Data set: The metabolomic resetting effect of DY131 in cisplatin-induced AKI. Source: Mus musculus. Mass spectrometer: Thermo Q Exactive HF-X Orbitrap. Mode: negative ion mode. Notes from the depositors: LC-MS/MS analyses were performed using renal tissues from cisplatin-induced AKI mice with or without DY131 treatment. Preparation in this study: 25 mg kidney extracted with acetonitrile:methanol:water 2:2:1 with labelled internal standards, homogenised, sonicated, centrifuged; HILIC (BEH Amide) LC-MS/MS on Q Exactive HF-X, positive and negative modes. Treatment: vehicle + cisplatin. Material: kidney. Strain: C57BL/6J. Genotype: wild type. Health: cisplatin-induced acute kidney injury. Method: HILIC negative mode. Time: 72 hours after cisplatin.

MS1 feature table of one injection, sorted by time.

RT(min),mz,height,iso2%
3.50,800.591,2.0e5,-
3.50,195.032,1.4e5,-
3.50,735.521,1.2e5,-
3.50,685.528,1.2e5,-
3.50,197.092,1.1e5,-
3.50,219.038,4.9e4,-
3.51,248.096,2.7e5,-
3.51,180.027,7.8e4,-
3.51,106.040,7.0e4,-
3.51,71.013,4.4e4,-
3.53,256.013,9.5e4,-
3.53,920.628,9.1e4,-
3.53,918.613,8.1e4,-
3.53,191.012,8.0e4,-
3.53,213.016,7.1e4,-
3.53,97.757,5.3e4,-
3.54,141.489,2.9e5,-
3.54,305.968,1.4e5,-
3.54,552.311,1.0e5,-
3.56,199.037,2.5e5,-
3.56,528.309,1.0e5,-
3.56,148.039,8.5e4,-
3.56,174.991,6.5e4,-
3.57,262.093,1.6e5,-
3.57,290.069,1.4e5,-
3.57,300.067,3.2e4,-
3.59,109.051,2.3e5,-
3.59,130.086,2.3e5,-
3.59,581.364,2.0e5,-
3.59,506.325,1.4e5,-
3.59,309.170,1.1e5,-
3.59,273.007,1.1e5,-
3.59,266.139,9.9e4,-
3.59,243.062,5.8e4,-
3.59,469.100,5.4e4,-
3.59,326.197,5.3e4,-
3.60,224.165,2.9e5,-
3.60,188.092,2.1e5,-
3.60,116.034,1.7e5,-
3.60,279.233,1.7e5,-
3.60,145.049,4.1e4,-
3.62,102.026,1.5e5,-
3.62,100.003,9.8e4,-
3.62,303.232,5.8e4,-
3.63,832.513,1.5e5,-
3.63,100.028,7.6e4,-
3.63,105.018,4.6e4,-
3.63,164.034,2.7e4,-
3.65,460.282,2.1e5,-
3.65,74.023,1.1e5,-
3.65,923.504,3.9e4,-
3.66,244.082,1.6e5,-
3.66,831.501,8.1e4,-
3.66,229.155,7.3e4,-
3.66,293.176,4.8e4,-
3.66,250.144,3.6e4,-
3.68,806.495,2.5e5,-
3.68,506.325,2.1e5,-
3.68,283.264,1.9e5,-
3.68,621.386,1.8e5,-
3.68,325.089,1.8e5,-
3.68,781.504,1.5e5,-
3.68,298.070,9.3e4,-
3.68,147.065,8.0e4,-
3.68,289.002,7.0e4,-
3.68,179.037,5.8e4,-
3.68,137.023,5.1e4,-
3.68,205.028,3.6e4,-
3.69,568.361,2.9e5,-
3.69,461.249,1.1e5,-
3.69,166.050,8.1e4,-
3.69,124.039,7.2e4,-
3.69,149.044,5.7e4,-
3.69,185.081,3.5e4,-
3.71,242.139,6.5e4,-
3.71,225.168,3.9e4,-
3.71,118.040,3.3e4,-
3.72,788.543,2.6e5,-
3.72,1049.678,2.4e5,-
3.72,557.319,2.3e5,-
3.72,593.355,2.3e5,-
3.72,530.301,1.9e5,-
3.72,177.990,1.4e5,-
3.72,596.357,1.1e5,-
3.72,171.102,1.1e5,-
3.72,297.243,7.1e4,-
3.74,524.278,1.5e5,-
3.74,246.991,1.2e5,-
3.74,760.512,1.1e5,-
3.74,197.056,1.0e5,-
3.74,233.079,6.0e4,-
3.75,500.277,2.9e5,-
3.75,758.498,1.6e5,-
3.75,135.049,1.6e5,-
3.75,180.027,8.6e4,-
3.75,73.028,4.8e4,-
3.77,253.217,4.1e4,-
3.77,276.072,2.8e4,-
3.77,71.013,2.4e4,-
3.78,84.044,1.7e5,-
